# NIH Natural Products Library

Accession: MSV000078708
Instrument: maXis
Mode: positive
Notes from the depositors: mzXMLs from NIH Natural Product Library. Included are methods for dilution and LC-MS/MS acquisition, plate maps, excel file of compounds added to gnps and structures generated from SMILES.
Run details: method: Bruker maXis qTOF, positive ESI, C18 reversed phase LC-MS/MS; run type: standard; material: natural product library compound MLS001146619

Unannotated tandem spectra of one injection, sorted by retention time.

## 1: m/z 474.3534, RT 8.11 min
# ++ [5 to 30%]
116.050	117.054	144.996	147.115	150.097	152.993	155.024	171.068	172.115	190.888	229.093	250.069	251.073	261.151	284.859	294.012	305.173	306.135	307.125	360.218	360.757	362.200	362.238	363.208	365.197	377.172	417.250	418.258	420.270	471.324	471.361	474.357
# +++ [over 30%]
173.038	249.070	305.132	361.193

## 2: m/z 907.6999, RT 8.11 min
# + [up to 5%]
98.984	131.052	193.000	278.984	311.295	321.066	371.265	389.195	393.222	412.403	429.868	469.007	508.100	538.594	553.350	601.525
# ++ [5 to 30%]
283.252	287.205	345.150	352.802	369.204	375.292	384.217	393.297	394.306	396.295	467.215	475.343	501.169	521.430	535.391	539.088	539.404	540.409
# +++ [over 30%]
537.394	538.399

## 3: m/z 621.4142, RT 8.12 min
# ++ [5 to 30%]
150.131	151.126	156.076	178.935	186.938	189.957	222.953	224.006	226.938	241.963	243.965	244.948	292.052	305.128	311.295	331.133	340.371	410.148	447.311	532.349	537.387	538.394	564.365	575.063	578.340	580.327	618.422
# +++ [over 30%]
168.942	240.958	242.959	409.143	411.143	577.343	579.342	619.455	621.412

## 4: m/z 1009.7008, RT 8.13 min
# + [up to 5%]
222.158	226.951	244.267	310.734	332.660	335.224	362.930	379.267	419.919	425.152	433.060	435.071	457.433	463.892	468.206	477.281	486.798	495.198	495.425	497.314	505.018	514.301	532.988	535.679	537.626	540.388	541.395	554.175	749.509	828.497	954.700
# ++ [5 to 30%]
496.307	539.396
# +++ [over 30%]
495.299	537.395	538.400

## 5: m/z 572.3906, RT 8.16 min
# ++ [5 to 30%]
109.098	117.067	119.046	120.059	130.020	147.099	150.090	174.127	175.118	176.119	177.103	202.219	205.051	220.136	221.132	222.957	230.117	244.286	247.109	249.137	288.120	288.168	317.173	318.176	348.138	349.148	400.244	468.728	512.373	513.378	529.017
# +++ [over 30%]
202.124	248.129	266.138	460.269	572.394

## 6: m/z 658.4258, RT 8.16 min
# ++ [5 to 30%]
112.885	131.053	134.004	134.098	138.125	144.097	163.078	185.141	200.147	201.135	208.123	219.133	229.128	230.125	242.079	246.146	247.146	259.161	274.141	277.139	293.147	310.164	311.165	374.151	390.406	403.210	469.275	489.278	591.406	598.414	599.419	600.416	656.497
# +++ [over 30%]
292.153	486.294	658.429

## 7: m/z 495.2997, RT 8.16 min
# +++ [over 30%]
158.964	246.796	248.808	270.307	278.855	283.259	301.834	318.803	334.813	411.160	490.939	493.235	493.313

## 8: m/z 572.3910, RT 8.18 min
# ++ [5 to 30%]
126.084	155.990	174.092	175.111	176.116	185.099	189.226	220.132	230.125	231.999	249.136	266.262	288.125	289.128	317.175	331.139	348.146	366.037	399.251	400.248	401.259	461.272	462.271	472.715	513.375	513.437	514.381	519.517	532.356	568.864
# +++ [over 30%]
202.121	248.130	266.139	460.271	512.372	572.395

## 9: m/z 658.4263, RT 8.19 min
# +++ [over 30%]
140.022	146.150	153.053	154.925	191.140	192.074	200.145	201.125	218.157	228.136	244.131	246.143	247.132	247.173	256.155	260.040	270.144	274.139	275.153	292.163	293.174	314.180	374.138	401.306	418.275	423.313	484.327	498.343	537.424	598.412	599.456	637.581	654.381	655.409	656.477	658.434

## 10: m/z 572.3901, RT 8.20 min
# ++ [5 to 30%]
121.110	159.113	175.102	196.206	205.962	211.055	221.138	247.104	248.091	288.122	307.198	321.289	332.230	371.247	386.477	396.916	400.927	402.275	461.001	462.304	478.976	562.077
# +++ [over 30%]
119.048	141.884	145.105	174.126	184.106	202.124	220.128	248.130	249.139	400.244	460.268	461.265	512.377	513.388

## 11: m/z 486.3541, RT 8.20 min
# + [up to 5%]
143.918
# ++ [5 to 30%]
129.991	164.164	180.013	186.118	222.747	231.254	241.260	244.099	249.073	262.109	273.291	273.817	281.001	288.139	296.037	296.952	336.813	361.273	374.162	375.233	421.228	466.182	481.069	483.346	483.885	484.292	484.366
# +++ [over 30%]
374.233	486.357

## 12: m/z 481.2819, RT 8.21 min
# ++ [5 to 30%]
222.117	225.055	262.108	394.208	421.759
# +++ [over 30%]
116.058	148.118	176.117	195.125	204.115	226.260	228.270	237.960	281.058	284.297	313.112	337.705	342.267	348.306	351.131	389.241	419.343	433.369	479.189	479.407	481.278

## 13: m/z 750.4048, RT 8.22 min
# + [up to 5%]
271.078	299.023	315.057	331.147	333.072	353.076	369.213	387.210	388.205	441.291	442.308	447.156	448.153	487.182	489.180	521.231	631.429	637.294	653.319	654.318	655.316	656.321	696.352	709.221	713.381
# ++ [5 to 30%]
693.350	694.356	695.351	712.382
# +++ [over 30%]
709.383	710.386	711.382

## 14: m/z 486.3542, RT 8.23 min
# ++ [5 to 30%]
101.035	104.914	120.989	175.937	221.189	240.268	249.078	254.225	260.008	262.098	262.262	265.064	321.139	333.271	353.229	361.197	374.426	378.183	391.899	405.245	428.508	432.191	441.313	443.243	472.268	483.367	484.549
# +++ [over 30%]
374.230	375.243	486.359

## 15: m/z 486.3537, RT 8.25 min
# ++ [5 to 30%]
121.068	251.035	251.758	304.162	333.161	475.326	484.349
# +++ [over 30%]
247.084	374.226	376.238	389.329	415.283	431.467	466.244	483.357	486.352

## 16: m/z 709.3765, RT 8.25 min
# ++ [5 to 30%]
192.098	197.078	371.163	672.949
# +++ [over 30%]
184.889	225.101	226.949	300.908	305.765	311.292	322.209	328.077	345.151	355.049	369.803	469.365	524.248	537.389	538.398	539.376	549.336	557.427	626.286	644.558	661.418	671.447	694.363	695.339	705.484	706.523	707.162	707.355	707.436	707.490	707.660	709.377

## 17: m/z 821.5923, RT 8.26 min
# + [up to 5%]
216.923	226.957	305.159	325.127	327.291	385.858	388.277	410.752	439.161	475.317	479.797	503.249	519.265	537.352	539.339	561.395	632.428	755.450	759.558	777.540	786.540	812.239	814.243
# ++ [5 to 30%]
155.064	197.070	251.102	279.098	307.176	356.442	421.238	537.396	598.095	742.779	817.536	819.858
# +++ [over 30%]
821.599

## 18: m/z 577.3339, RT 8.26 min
# ++ [5 to 30%]
163.149	168.925	170.109	186.941	186.968	188.948	228.266	233.182	240.845	243.956	268.262	278.131	284.061	327.169	367.239	385.171	409.135	411.152	413.144	437.295	465.239	484.872	536.334	545.708	573.385	574.393	574.529	575.346	575.383	577.336
# +++ [over 30%]
170.937	240.960	242.957	409.162	574.431	575.426

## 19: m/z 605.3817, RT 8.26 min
# ++ [5 to 30%]
134.994	151.974	158.967	172.119	226.954	230.101	258.146	276.156	311.306	322.162	323.163	354.385	364.171	383.161	421.136	431.272	452.237	453.212	489.274	518.508	535.290	535.343	536.283	537.302	538.322	539.413	540.405	547.402	551.330	551.886	576.845	601.902	602.477
# +++ [over 30%]
537.396	538.395	603.424

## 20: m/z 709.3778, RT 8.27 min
# +++ [over 30%]
107.970	128.951	156.940	158.952	184.884	197.109	200.866	213.113	265.197	270.258	279.088	283.256	311.299	313.145	363.173	371.163	457.280	462.256	471.256	473.151	479.383	486.324	499.310	537.402	568.833	573.271	634.842	643.386	664.467	694.354	696.347	705.552	707.160	707.367	707.479	709.388

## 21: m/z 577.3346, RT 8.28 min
# ++ [5 to 30%]
131.000	135.003	158.971	168.936	169.946	170.933	186.952	188.938	199.087	222.944	236.999	243.127	244.942	259.949	268.272	308.874	371.167	373.148	373.187	385.174	400.200	409.197	410.141	412.155	434.768	445.277	510.198	518.825	533.048	574.281	574.513
# +++ [over 30%]
240.959	242.955	409.152	411.150	575.423

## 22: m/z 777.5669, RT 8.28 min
# + [up to 5%]
147.116	226.957
# ++ [5 to 30%]
129.989	159.072	180.103	197.985	223.058	241.157	263.120	265.962	268.099	282.931	296.128	367.228	369.792	378.852	439.132	497.066	529.483	537.384	538.402	554.400	593.586	637.473	664.422	688.601	718.239	719.979	733.478	737.700	755.527	761.897	770.193	775.372	775.520
# +++ [over 30%]
777.568

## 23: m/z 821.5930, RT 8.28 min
# ++ [5 to 30%]
107.966	158.964	184.884	205.122	226.957	227.206	228.200	260.952	304.972	306.183	333.972	359.047	362.915	364.107	364.798	378.891	385.267	427.869	435.350	456.276	464.265	482.080	537.394	539.392	565.406	569.322	581.295	726.590	764.822	775.544	788.769	789.557	817.808	818.548	819.587
# +++ [over 30%]
821.595

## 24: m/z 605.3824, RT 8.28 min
# ++ [5 to 30%]
119.085	129.988	158.969	172.111	184.889	190.126	216.929	235.122	236.139	258.149	277.163	277.222	283.782	304.166	305.041	309.115	318.170	322.162	323.156	326.147	336.192	337.199	375.308	434.291	435.262	500.760	517.353	517.403	538.331	567.429	603.314	603.534
# +++ [over 30%]
276.161	537.396	538.405	603.417

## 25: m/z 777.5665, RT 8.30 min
# + [up to 5%]
411.265	451.299
# ++ [5 to 30%]
107.968	129.988	135.004	145.957	170.939	226.957	229.070	265.970	282.888	302.174	321.874	351.160	360.936	381.041	459.799	469.124	497.910	504.295	538.394	539.395	551.275	631.553	647.427	649.404	650.987	687.735	763.525	769.675	773.999	774.946	775.002	775.367	776.044
# +++ [over 30%]
777.568

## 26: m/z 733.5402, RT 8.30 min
# + [up to 5%]
133.986	208.940	253.068	396.879	414.781	450.129	477.234	514.695	537.409	538.383	539.377	545.170	569.366	579.354	588.424	602.411	620.393	668.681	717.142	731.045
# ++ [5 to 30%]
158.959	197.084	197.968	226.956	243.941	255.232	266.966	281.942	306.204	347.073	365.042	449.141	602.519	676.512	730.534
# +++ [over 30%]
733.547

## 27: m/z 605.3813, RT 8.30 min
# ++ [5 to 30%]
120.078	122.104	129.985	149.094	151.109	158.958	162.913	173.134	174.941	180.997	186.077	189.138	197.973	224.195	258.137	265.969	283.280	323.160	331.167	336.182	337.185	345.166	420.304	434.263	434.294	441.116	529.392	539.407	569.351	571.862	572.181	602.465
# +++ [over 30%]
184.895	537.399	538.400	603.404

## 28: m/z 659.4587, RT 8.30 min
# ++ [5 to 30%]
155.071	172.106	185.892	206.118	235.916	249.066	250.144	269.145	309.294	320.878	331.195	332.203	333.146	334.234	335.134	381.276	404.248	463.289	465.327	548.347	567.268	575.386	599.401	600.429	610.395	649.028	656.422	657.427	657.493
# +++ [over 30%]
180.109	223.140	547.330	577.470	589.796	599.440	659.457

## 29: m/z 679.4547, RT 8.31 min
# ++ [5 to 30%]
108.053	119.087	147.118	159.075	169.047	183.895	193.056	193.087	207.099	224.228	233.079	235.102	237.075	239.095	251.088	261.071	279.084	284.306	322.311	337.770	435.167	477.324	506.317	510.356	539.413	541.287	559.492	561.335	567.302	581.531	617.413	676.475	676.776
# +++ [over 30%]
617.401	677.443	679.462

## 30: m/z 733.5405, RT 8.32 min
# + [up to 5%]
129.986	160.966	164.079	177.130	197.979	242.959	287.142	314.065	347.796	371.152	392.352	394.416	396.906	420.720	506.922	507.971	516.846	537.399	542.839	573.495	577.214	666.444	673.683	693.362	699.449	712.713	730.509	730.921	731.532
# ++ [5 to 30%]
226.948	279.161	431.814	612.413	665.463	730.377
# +++ [over 30%]
733.543

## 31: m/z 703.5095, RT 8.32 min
# ++ [5 to 30%]
129.989	260.017	267.998	294.842	342.015	345.247	351.171	357.062	361.320	362.333	371.101	429.192	430.100	447.322	537.381	592.390	593.393	605.434	636.660	649.048	658.427	659.423	701.288	701.483	701.590
# +++ [over 30%]
226.953	284.027	285.015	355.061	359.022	421.234	648.465	682.525	701.425	701.559	703.506

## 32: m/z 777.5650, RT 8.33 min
# ++ [5 to 30%]
105.071	122.095	168.966	192.940	224.907	226.951	242.841	243.947	253.140	260.161	265.963	275.188	301.212	302.918	323.930	357.138	411.233	443.355	450.052	467.098	509.349	525.835	529.140	537.386	541.139	543.136	580.873	599.430	605.811	606.369	709.396	713.436	715.447	774.522	774.574
# +++ [over 30%]
777.566

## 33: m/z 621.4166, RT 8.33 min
# ++ [5 to 30%]
107.968	119.088	149.893	168.930	196.947	212.206	226.948	227.161	242.957	244.952	252.995	265.969	269.251	284.297	309.280	309.343	311.285	411.144	431.302	517.720	537.400	539.371	551.358	563.406	577.334	577.405	578.356	618.075	618.328	618.397	618.465	619.308	619.431	619.438
# +++ [over 30%]
240.959	621.421

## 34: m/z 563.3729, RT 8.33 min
# ++ [5 to 30%]
209.109	224.105	225.152	239.081	239.158	257.807	279.188	280.296	282.286	294.716	322.141	329.250	333.220	358.256	359.881	369.199	370.224	397.232	410.132	469.335	471.377	507.204	548.418	554.489	561.490
# +++ [over 30%]
158.966	184.881	226.953	300.322	357.153	360.179	371.232	409.173	561.392	561.443	563.375

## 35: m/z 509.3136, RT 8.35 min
# ++ [5 to 30%]
106.049	116.055	122.110	132.994	161.011	162.939	170.096	171.087	172.151	174.018	209.078	253.844	261.122	268.168	278.184	278.214	284.336	308.797	318.796	359.375	371.141	371.167	381.842	394.242	433.210	443.213	462.000	469.017	471.334	481.246	491.218	504.719	506.326	507.186
# +++ [over 30%]
507.332	509.314

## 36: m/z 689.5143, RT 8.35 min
# + [up to 5%]
129.986	144.860	152.967	173.071	175.035	178.000	181.951	212.160	252.868	253.140	253.866	284.272	284.850	334.857	341.015	354.296	461.239	462.355	470.319	488.003	520.346	581.713	634.954	641.450	685.436	687.406	687.445
# ++ [5 to 30%]
226.967	265.951	279.145	553.422	621.417	686.450	686.980	687.984
# +++ [over 30%]
689.520

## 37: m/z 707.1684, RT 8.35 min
# ++ [5 to 30%]
123.938	129.984	158.961	161.127	226.958	268.008	278.141	282.303	299.078	301.199	311.292	325.311	331.159	343.028	349.128	352.784	353.173	357.073	361.017	371.160	415.304	441.304	495.261	604.332	613.837	617.284	647.735	674.717	693.362	695.344	703.513	704.512	704.972	705.495	705.501
# +++ [over 30%]
707.169

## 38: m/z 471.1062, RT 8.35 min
# + [up to 5%]
202.129	217.971
# ++ [5 to 30%]
118.045	146.067	166.939	174.110	175.998	220.071	225.882	358.207	369.249	425.346	427.392	467.273	469.329
# +++ [over 30%]
106.000	116.052	117.059	128.141	129.989	130.089	140.141	163.056	166.883	172.116	173.118	181.951	208.078	312.266	405.177	468.353	469.388

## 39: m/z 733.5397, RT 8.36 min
# ++ [5 to 30%]
107.988	129.991	154.067	158.961	216.926	217.082	261.190	265.953	284.816	292.308	303.920	310.962	328.932	344.176	359.334	360.183	373.929	397.851	414.189	430.199	450.302	458.294	471.114	509.327	581.396	650.952	664.960	665.967	693.106	695.938	711.891	729.813	730.469	730.550
# +++ [over 30%]
226.948	733.547

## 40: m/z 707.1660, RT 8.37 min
# ++ [5 to 30%]
126.974	177.803	211.097	217.108	225.054	226.946	264.898	266.999	268.986	279.121	286.006	298.097	319.969	356.070	371.102	371.173	372.187	387.223	430.285	440.167	452.199	523.346	524.863	573.247	591.366	591.409	605.154	630.512	635.509	646.712	665.442	703.512	705.373	705.490	705.568
# +++ [over 30%]
707.172
